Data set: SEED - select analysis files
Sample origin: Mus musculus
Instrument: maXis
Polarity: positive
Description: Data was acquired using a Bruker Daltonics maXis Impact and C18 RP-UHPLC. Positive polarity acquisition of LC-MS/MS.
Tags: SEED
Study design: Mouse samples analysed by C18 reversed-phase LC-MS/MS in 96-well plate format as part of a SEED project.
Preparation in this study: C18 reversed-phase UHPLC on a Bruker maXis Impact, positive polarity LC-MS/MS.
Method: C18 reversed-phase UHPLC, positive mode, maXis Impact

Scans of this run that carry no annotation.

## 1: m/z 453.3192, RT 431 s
dominant: 453.318
intermediate: 115.037

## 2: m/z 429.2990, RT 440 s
dominant: 429.297
intermediate: 133.103 145.101 147.117 149.093 150.006 177.165 187.145 255.216 273.223 417.781

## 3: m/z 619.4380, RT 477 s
dominant: 477.989 540.005 558.017 619.438
intermediate: 289.943 331.954 351.959 393.972 413.979 415.972 455.986 475.994 541.008
minor: 457.986

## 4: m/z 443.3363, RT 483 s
dominant: 443.334
intermediate: 189.165
minor: 107.087 121.105 133.103 175.151 203.180 397.334

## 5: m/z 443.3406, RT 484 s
dominant: 443.335
intermediate: 149.133 189.163 191.181
minor: 190.167

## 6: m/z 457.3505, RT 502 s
dominant: 457.350
intermediate: 457.279

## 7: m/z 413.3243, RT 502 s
dominant: 413.325
intermediate: 109.101 119.087 121.102 123.118 135.116 149.135 161.133 189.163 191.178 203.180 410.471 411.364 411.470

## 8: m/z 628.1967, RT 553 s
dominant: 223.064 225.043 285.011 299.062 355.070 356.070 357.068 359.028 371.101
intermediate: 73.049 149.046 224.064 281.051 300.064

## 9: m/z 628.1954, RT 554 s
dominant: 223.063 225.044 285.010 299.060 355.070 356.071 357.070 359.030 371.104
intermediate: 149.046 224.066 281.051 300.062 373.092

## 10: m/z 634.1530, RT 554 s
dominant: 357.069 634.152
intermediate: 223.065 225.057 226.050 226.957 300.063 301.061 355.065 356.070 358.064 359.066 361.028

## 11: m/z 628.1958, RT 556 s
dominant: 223.064 225.044 281.054 285.010 299.060 355.069 356.070 357.068 359.027 371.103
intermediate: 224.064 266.997 342.020 430.092

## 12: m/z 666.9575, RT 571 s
dominant: 87.046 646.928

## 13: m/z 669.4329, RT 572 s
dominant: 669.431
intermediate: 87.047 646.934
minor: 203.129 647.433

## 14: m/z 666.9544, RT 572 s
dominant: 87.046 88.047 203.129

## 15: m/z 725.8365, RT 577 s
dominant: 725.833
intermediate: 313.197 371.243 409.268 409.766 438.289 447.293 467.310 496.338 525.348 554.367 564.375 679.456 680.466

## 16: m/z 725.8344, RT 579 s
dominant: 725.833
intermediate: 313.200 351.233 389.253 409.269 409.774 438.284 447.293 496.336 496.841 505.338 525.353 621.426 679.465

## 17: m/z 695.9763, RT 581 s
dominant: 87.045 203.127 261.173 675.449 676.446

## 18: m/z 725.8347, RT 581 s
dominant: 725.835
intermediate: 117.091 175.133 351.222 380.247 409.267 438.276 438.794 467.316 505.333 612.415 621.419 679.462 680.462

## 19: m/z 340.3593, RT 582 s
dominant: 340.358
intermediate: 88.076

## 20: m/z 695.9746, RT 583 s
dominant: 87.045 233.179 675.950

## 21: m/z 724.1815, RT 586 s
dominant: 175.133 233.174 244.162 322.204 351.232 380.248 389.257 409.266 438.285 447.300 505.335 554.372 621.420 679.463

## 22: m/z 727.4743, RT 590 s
dominant: 725.500 725.835 727.473
intermediate: 87.045 438.285 467.309 496.334 496.830 505.331
minor: 203.124 389.254 438.802 704.472 725.410

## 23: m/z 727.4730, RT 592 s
dominant: 725.498 725.834 727.473
intermediate: 87.045 467.308
minor: 99.080 117.091 409.266 496.828 525.351 621.421 704.474 704.978 725.746

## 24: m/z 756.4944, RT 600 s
dominant: 756.495
intermediate: 87.045
minor: 203.129 733.506 734.000

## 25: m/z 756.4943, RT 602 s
dominant: 87.046 756.494
minor: 203.125 733.494

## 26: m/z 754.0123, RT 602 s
dominant: 87.044 203.126 733.488 751.489
intermediate: 175.127 261.175

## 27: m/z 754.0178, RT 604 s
dominant: 87.044 203.127
intermediate: 582.734 733.489 733.986 752.485

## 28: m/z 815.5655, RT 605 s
dominant: 815.562
intermediate: 117.091 186.126 389.249 563.376 737.507
minor: 175.133 313.203 505.343 621.411

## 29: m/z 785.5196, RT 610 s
dominant: 87.044 785.517
intermediate: 203.129
minor: 475.282 707.457 783.190

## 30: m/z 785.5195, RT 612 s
dominant: 785.517
intermediate: 87.046 203.127
minor: 88.047 117.092 145.089 229.141 762.519 783.058 783.518

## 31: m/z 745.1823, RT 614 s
dominant: 745.183
intermediate: 175.134 380.250 389.254 409.273 438.284 447.301 467.309 467.811 496.331 505.342 563.380 679.466 737.512

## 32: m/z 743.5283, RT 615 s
dominant: 99.081 117.092 175.132 351.225 409.269 438.287 447.290 467.314 505.343 525.345 583.884 621.419 679.466 737.507

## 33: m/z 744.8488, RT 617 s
dominant: 744.846
intermediate: 389.252 409.266 438.287 447.292 467.308 467.811 496.332 525.352 525.853 563.374 621.422 679.456 737.505

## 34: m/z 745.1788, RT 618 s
dominant: 745.184
intermediate: 117.090 380.245 409.268 438.288 438.787 447.295 467.307 496.328 505.341 525.352 563.374 679.453 737.504

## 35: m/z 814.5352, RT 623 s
dominant: 814.536
intermediate: 87.046
minor: 81.033 200.122 203.127

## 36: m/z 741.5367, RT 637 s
dominant: 117.092 351.225 380.246 409.271 438.290 438.790 447.294 467.307 496.331 496.826 505.338 563.379 621.418 737.503

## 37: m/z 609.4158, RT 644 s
dominant: 609.414
intermediate: 90.977 117.090
minor: 158.965 467.302 563.384

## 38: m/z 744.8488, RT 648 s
dominant: 744.844
intermediate: 117.089 371.241 380.247 409.270 438.288 447.292 467.811 496.328 496.832 563.377 621.415 679.466 737.498

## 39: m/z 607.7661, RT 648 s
dominant: 107.970 200.954 216.935 351.230 409.262 447.290 467.314 505.340 563.376 604.408 605.411

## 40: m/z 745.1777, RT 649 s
dominant: 745.181
intermediate: 226.948 438.291 467.311 496.336 496.827 525.350
minor: 186.123 389.247 408.264 447.299 525.857 554.371 737.501

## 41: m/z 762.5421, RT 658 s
dominant: 117.090 158.964 175.133 216.922 226.953 389.251 409.271 409.773 447.292 467.316 496.333 525.353 554.879 737.503

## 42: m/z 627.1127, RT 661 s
dominant: 90.976 117.092 158.965 216.923 226.952 389.254 409.264 429.283 438.799 447.295 505.338 563.370 621.405 624.036

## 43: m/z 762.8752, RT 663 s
dominant: 157.123 226.952 342.224 380.246 409.268 447.295 467.311 496.329 525.351 525.857 554.373 563.377 621.426 679.469

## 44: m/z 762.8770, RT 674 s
dominant: 117.090 175.133 226.952 389.254 409.269 438.290 467.308 467.808 496.331 496.837 525.347 525.859 621.414 737.502

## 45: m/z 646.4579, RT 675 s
dominant: 90.978 157.125 158.965 175.132 216.921 226.954 306.895 371.238 380.258 380.755 389.255 409.270 447.296 505.336

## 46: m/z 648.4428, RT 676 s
dominant: 648.445
intermediate: 226.950 505.338
minor: 107.966 158.963 371.239 389.251 409.274 438.295 447.298 467.303 563.377 646.426 646.932

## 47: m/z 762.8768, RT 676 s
dominant: 87.046 117.091 226.953 409.266 409.771 438.291 447.292 467.310 496.332 505.340 525.852 554.371 679.464 737.500

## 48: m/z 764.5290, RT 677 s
dominant: 764.529
intermediate: 226.949 380.247 409.271 447.290 467.309 496.330 525.359 525.857 621.419 737.507
minor: 389.249 583.395 679.465

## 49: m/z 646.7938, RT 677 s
dominant: 87.044 117.091 158.963 186.124 226.954 380.243 389.248 438.287 447.289 496.336 505.336 563.383 621.414 622.420

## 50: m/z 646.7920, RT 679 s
dominant: 87.045 90.977 117.091 158.966 186.126 226.951 389.250 390.255 409.769 438.288 447.288 505.338 563.377 621.419

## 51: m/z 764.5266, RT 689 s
dominant: 764.531
intermediate: 158.965 226.954 380.250 409.264 438.294 438.790 447.297 467.312 467.813 496.332 496.837 525.352 737.509

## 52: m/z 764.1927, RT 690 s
dominant: 764.196
intermediate: 226.953 380.250 389.250 409.268 438.292 467.310 467.814 496.335 505.340
minor: 158.964 525.353 525.850 737.504

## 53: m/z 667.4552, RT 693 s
dominant: 226.951 667.454
intermediate: 87.046 90.977 158.965 563.378
minor: 81.031 331.207 380.250 389.250 409.271 447.297 496.343 496.836

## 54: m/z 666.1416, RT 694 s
dominant: 158.964 226.952
intermediate: 90.978 175.133 186.124 294.940 362.926 380.254 389.245 409.267 447.285 467.316 505.327 621.422

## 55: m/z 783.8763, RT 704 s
dominant: 783.880
intermediate: 175.133 226.953 243.942 409.269 438.286 467.308 496.328 505.332 525.361 554.376 737.499 764.198 764.537

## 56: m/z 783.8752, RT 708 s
dominant: 783.880
intermediate: 226.951 409.268 438.282 438.796 467.318 496.331 525.345 554.373 563.381
minor: 117.091 447.290 467.813 621.438

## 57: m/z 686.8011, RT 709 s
dominant: 667.455 686.797
intermediate: 87.045 107.964 158.965 200.123 226.955 243.944 667.790 668.143 684.449

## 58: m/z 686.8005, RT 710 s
dominant: 686.802
intermediate: 87.044 90.978 117.092 158.965 203.129 226.952 243.944 667.452 667.795 668.124 668.452 670.777 671.119

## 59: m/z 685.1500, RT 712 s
dominant: 87.046 117.091 158.963 226.952 282.284 389.244 447.288 467.309 621.416 671.129 679.461
intermediate: 90.974 554.388

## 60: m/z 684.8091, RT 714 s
dominant: 87.045 90.979 115.077 175.035 186.129 226.951 438.291 438.793 447.287 467.303 496.330 583.405
intermediate: 389.260 679.454
